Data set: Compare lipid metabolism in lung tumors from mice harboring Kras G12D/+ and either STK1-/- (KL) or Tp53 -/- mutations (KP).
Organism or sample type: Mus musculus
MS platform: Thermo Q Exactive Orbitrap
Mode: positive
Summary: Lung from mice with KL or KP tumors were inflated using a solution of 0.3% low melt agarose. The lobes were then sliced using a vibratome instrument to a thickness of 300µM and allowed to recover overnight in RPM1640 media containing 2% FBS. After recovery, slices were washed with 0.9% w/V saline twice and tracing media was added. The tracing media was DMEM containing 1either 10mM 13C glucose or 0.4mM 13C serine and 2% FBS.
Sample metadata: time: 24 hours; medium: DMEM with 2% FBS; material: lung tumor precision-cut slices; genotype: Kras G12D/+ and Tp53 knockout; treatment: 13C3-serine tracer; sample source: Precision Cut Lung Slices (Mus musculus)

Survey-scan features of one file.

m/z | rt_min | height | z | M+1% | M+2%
809.778 | 12.56 | 1.0e6 | - | - | -
1540.206 | 12.56 | 9.4e5 | - | - | -
1566.227 | 12.56 | 6.8e5 | - | - | -
925.804 | 12.56 | 6.6e5 | - | - | -
1464.173 | 12.57 | 5.9e6 | 1 | 73 | -
730.540 | 12.57 | 5.7e6 | 1 | 52 | -
1422.124 | 12.57 | 5.2e6 | 1 | 91 | 38
1470.088 | 12.57 | 4.6e6 | 1 | 95 | -
1512.137 | 12.57 | 2.2e6 | 1 | 85 | -
1514.191 | 12.57 | 1.5e6 | 1 | 92 | -
1495.188 | 12.57 | 1.4e6 | - | - | -
743.541 | 12.57 | 9.1e5 | - | - | -
1580.201 | 12.57 | 8.6e5 | - | - | -
1378.064 | 12.57 | 8.5e5 | - | - | -
780.553 | 12.57 | 7.6e5 | - | - | -
1549.229 | 12.57 | 7.0e5 | - | - | -
1446.086 | 12.58 | 3.4e6 | 1 | 75 | 48
684.202 | 12.58 | 3.0e6 | 1 | 59 | 43
813.769 | 12.58 | 2.3e6 | - | - | -
906.790 | 12.58 | 2.1e6 | - | - | -
802.574 | 12.58 | 1.2e6 | - | - | -
777.609 | 12.58 | 1.1e6 | - | - | -
788.543 | 12.58 | 8.6e5 | - | - | -
1460.103 | 12.58 | 8.2e5 | - | - | -
1435.092 | 12.58 | 7.5e5 | - | - | -
934.822 | 12.58 | 6.5e5 | 1 | 74 | -
1420.111 | 12.59 | 3.9e6 | 1 | 77 | -
827.680 | 12.59 | 1.8e6 | - | - | -
1472.142 | 12.59 | 1.1e6 | 1 | 73 | -
810.745 | 12.59 | 1.0e6 | - | - | -
661.612 | 12.59 | 9.7e5 | - | - | -
858.754 | 12.59 | 7.1e5 | - | - | -
1512.178 | 12.59 | 6.2e5 | 1 | 125 | -
797.652 | 12.59 | 6.0e6 | 1 | 50 | 22
1496.102 | 12.59 | 2.6e6 | 1 | 91 | 67
1446.131 | 12.59 | 2.3e6 | 1 | 81 | -
615.498 | 12.59 | 1.2e6 | - | - | -
974.816 | 12.59 | 1.1e6 | - | - | -
1489.178 | 12.59 | 9.7e5 | - | - | -
808.621 | 12.59 | 9.4e5 | - | - | -
561.524 | 12.60 | 6.2e6 | 1 | 46 | -
778.575 | 12.60 | 3.7e6 | - | - | -
1466.185 | 12.60 | 3.0e6 | 1 | 70 | 38
1426.064 | 12.60 | 1.7e6 | 1 | 100 | 88
828.641 | 12.60 | 1.3e6 | - | - | -
814.773 | 12.60 | 1.2e6 | - | - | -
577.519 | 12.60 | 8.3e5 | - | - | -
1434.089 | 12.60 | 8.1e5 | - | - | -
1425.137 | 12.60 | 7.5e5 | - | - | -
1477.082 | 12.60 | 7.5e5 | - | - | -
632.524 | 12.61 | 5.4e6 | 1 | 43 | -
755.566 | 12.61 | 4.7e6 | 1 | 16 | -
575.540 | 12.61 | 3.3e6 | 1 | 35 | -
1436.103 | 12.61 | 2.8e6 | 1 | 81 | 38
1490.188 | 12.61 | 1.9e6 | 1 | 86 | -
1521.109 | 12.61 | 1.4e6 | - | - | -
824.769 | 12.61 | 1.2e6 | - | - | -
1531.263 | 12.61 | 9.1e5 | 1 | 84 | -
1540.160 | 12.61 | 8.4e5 | - | - | -
684.526 | 12.61 | 8.3e5 | - | - | -
867.684 | 12.61 | 7.0e5 | - | - | -
692.559 | 12.61 | 6.7e5 | - | - | -
1525.227 | 12.61 | 6.6e5 | - | - | -
540.503 | 12.62 | 4.4e6 | 1 | 44 | -
891.820 | 12.62 | 1.5e6 | - | - | -
717.562 | 12.62 | 7.6e5 | - | - | -
1448.140 | 12.63 | 3.0e6 | 1 | 64 | 45
808.774 | 12.63 | 1.5e6 | - | - | -
689.514 | 12.63 | 1.1e6 | - | - | -
748.640 | 12.63 | 7.5e5 | - | - | -
1456.105 | 12.64 | 4.8e6 | 1 | 67 | 30
738.624 | 12.64 | 1.6e6 | - | - | -
1499.162 | 12.64 | 1.6e6 | - | - | -
821.741 | 12.64 | 9.1e5 | - | - | -
573.487 | 12.65 | 3.7e6 | - | - | -
1472.099 | 12.65 | 3.2e6 | 1 | 70 | 51
772.696 | 12.65 | 1.2e6 | - | - | -
591.498 | 12.65 | 1.1e6 | - | - | -
924.802 | 12.65 | 9.9e5 | - | - | -
1541.209 | 12.65 | 8.9e5 | 1 | 133 | -
757.555 | 12.65 | 7.6e5 | - | - | -
756.634 | 12.65 | 4.8e6 | 1 | 61 | 28
890.816 | 12.65 | 2.0e6 | - | - | -
907.794 | 12.65 | 1.6e6 | - | - | -
846.637 | 12.65 | 1.5e6 | 1 | 66 | -
1624.224 | 12.65 | 9.6e5 | 1 | 99 | -
1364.989 | 12.65 | 8.6e5 | - | - | -
1340.886 | 12.65 | 7.0e5 | - | - | -
808.738 | 12.66 | 6.0e6 | - | - | -
1342.926 | 12.66 | 4.8e6 | 1 | 76 | 42
1478.094 | 12.66 | 4.2e6 | 1 | 82 | 95
563.540 | 12.66 | 3.0e6 | 1 | 33 | -
806.569 | 12.66 | 2.8e6 | - | - | -
852.801 | 12.66 | 2.4e6 | - | - | -
848.615 | 12.66 | 2.0e6 | 1 | 61 | -
893.832 | 12.66 | 2.0e6 | 1 | 59 | -
1408.102 | 12.66 | 1.7e6 | 1 | 59 | -
952.824 | 12.66 | 1.5e6 | - | - | -
629.550 | 12.66 | 1.3e6 | - | - | -
685.435 | 12.66 | 1.3e6 | - | - | -
912.647 | 12.66 | 1.1e6 | - | - | -
723.510 | 12.66 | 9.6e5 | - | - | -
975.820 | 12.66 | 8.7e5 | - | - | -
598.540 | 12.66 | 8.6e5 | - | - | -
1431.097 | 12.66 | 8.5e5 | - | - | -
572.488 | 12.66 | 7.0e5 | - | - | -
1537.139 | 12.66 | 6.4e5 | - | - | -
1552.109 | 12.67 | 1.9e6 | 1 | 104 | 58
574.490 | 12.67 | 1.6e6 | - | - | -
607.391 | 12.67 | 1.4e6 | - | - | -
1588.167 | 12.67 | 1.4e6 | 1 | 102 | 91
1523.121 | 12.67 | 1.2e6 | 1 | 80 | -
551.503 | 12.67 | 1.2e6 | - | - | -
1500.169 | 12.67 | 1.1e6 | 1 | 67 | -
894.754 | 12.67 | 1.1e6 | - | - | -
1609.233 | 12.67 | 9.5e5 | - | - | -
798.540 | 12.68 | 3.3e6 | 1 | 48 | -
835.668 | 12.68 | 1.6e6 | 1 | 55 | -
1108.771 | 12.68 | 1.4e6 | 1 | 93 | -
1459.126 | 12.68 | 1.2e6 | - | - | -
1325.866 | 12.68 | 1.0e6 | - | - | -
1511.206 | 12.68 | 9.3e5 | - | - | -
1545.109 | 12.68 | 8.8e5 | - | - | -
781.618 | 12.68 | 8.0e5 | - | - | -
524.540 | 12.68 | 7.9e5 | - | - | -
1542.962 | 12.68 | 7.8e5 | 1 | 115 | -
950.816 | 12.69 | 5.4e6 | 1 | 67 | -
979.851 | 12.69 | 2.3e6 | - | - | -
1546.119 | 12.69 | 2.0e6 | 1 | 75 | 80
870.622 | 12.69 | 2.0e6 | 1 | 62 | -
1498.161 | 12.69 | 2.0e6 | - | - | -
862.821 | 12.69 | 1.8e6 | 1 | 57 | -
852.743 | 12.69 | 9.2e5 | - | - | -
624.236 | 12.69 | 8.8e5 | - | - | -
1339.881 | 12.69 | 8.3e5 | - | - | -
687.495 | 12.69 | 7.2e5 | - | - | -
1536.136 | 12.69 | 6.6e5 | - | - | -
809.742 | 12.70 | 3.4e6 | - | - | -
888.647 | 12.70 | 1.9e6 | - | - | -
647.503 | 12.70 | 1.1e6 | - | - | -
613.555 | 12.70 | 9.7e5 | - | - | -
816.628 | 12.70 | 9.0e5 | - | - | -
736.612 | 12.70 | 8.8e5 | - | - | -
597.487 | 12.70 | 7.5e5 | - | - | -
1494.133 | 12.70 | 7.2e5 | 1 | 72 | -
1574.210 | 12.71 | 4.6e6 | 1 | 94 | 54
1538.151 | 12.71 | 4.4e6 | 1 | 91 | -
665.513 | 12.71 | 2.4e6 | 1 | 46 | -
1464.134 | 12.71 | 2.3e6 | 1 | 99 | 103
1565.170 | 12.71 | 1.2e6 | - | - | -
1580.199 | 12.71 | 1.2e6 | 1 | 104 | -
1606.215 | 12.71 | 9.8e5 | - | - | -
1555.186 | 12.71 | 8.8e5 | - | - | -
976.830 | 12.71 | 8.2e5 | - | - | -
912.829 | 12.71 | 7.5e5 | - | - | -
1326.869 | 12.71 | 6.8e5 | - | - | -
1508.198 | 12.72 | 4.4e6 | 1 | 83 | 49
1561.224 | 12.72 | 8.9e5 | - | - | -
1529.169 | 12.72 | 8.3e5 | - | - | -
936.749 | 12.72 | 7.4e5 | - | - | -
824.616 | 12.72 | 6.4e6 | 1 | 54 | -
1482.179 | 12.72 | 2.8e6 | 1 | 78 | 32
1134.787 | 12.72 | 1.9e6 | 1 | 75 | -
1521.231 | 12.72 | 8.0e5 | 1 | 89 | -
1521.163 | 12.72 | 7.4e5 | - | - | -
1496.162 | 12.73 | 3.1e6 | 1 | 84 | -
1548.193 | 12.73 | 1.8e6 | 1 | 108 | -
1522.118 | 12.73 | 1.5e6 | - | - | -
802.622 | 12.73 | 1.4e6 | - | - | -
1564.166 | 12.73 | 1.3e6 | - | - | -
579.534 | 12.73 | 8.7e5 | - | - | -
1556.199 | 12.74 | 6.9e6 | 1 | 102 | 67
1528.110 | 12.74 | 3.1e6 | 1 | 110 | -
1535.218 | 12.74 | 1.3e6 | - | - | -
1562.209 | 12.74 | 8.6e5 | - | - | -
793.702 | 12.74 | 8.3e5 | - | - | -
1544.107 | 12.74 | 7.0e5 | - | - | -
853.746 | 12.74 | 6.8e5 | - | - | -
1600.224 | 12.75 | 2.0e6 | 1 | 90 | 52
1582.215 | 12.75 | 1.8e6 | 1 | 105 | -
1491.155 | 12.75 | 1.8e6 | - | - | -
822.658 | 12.75 | 1.0e6 | - | - | -
823.661 | 12.75 | 8.9e5 | - | - | -
1476.079 | 12.75 | 8.8e5 | - | - | -
1495.188 | 12.75 | 8.2e5 | - | - | -
801.559 | 12.75 | 7.8e5 | - | - | -
817.591 | 12.75 | 7.1e5 | - | - | -
774.540 | 12.76 | 5.9e6 | 1 | 57 | -
611.539 | 12.76 | 3.0e6 | 1 | 46 | -
690.543 | 12.76 | 1.4e6 | 1 | 39 | -
1470.129 | 12.76 | 9.3e5 | 1 | 94 | 65
820.585 | 12.77 | 3.4e6 | 1 | 52 | 25
796.715 | 12.77 | 3.2e6 | 1 | 17 | -
802.574 | 12.77 | 1.5e6 | 1 | 68 | -
876.669 | 12.77 | 7.5e5 | - | - | -
1562.154 | 12.77 | 7.0e5 | - | - | -
792.647 | 12.77 | 6.6e5 | - | - | -
882.754 | 12.78 | 5.8e6 | 1 | 48 | -
1490.152 | 12.78 | 2.0e6 | - | - | -
800.556 | 12.78 | 1.8e6 | - | - | -
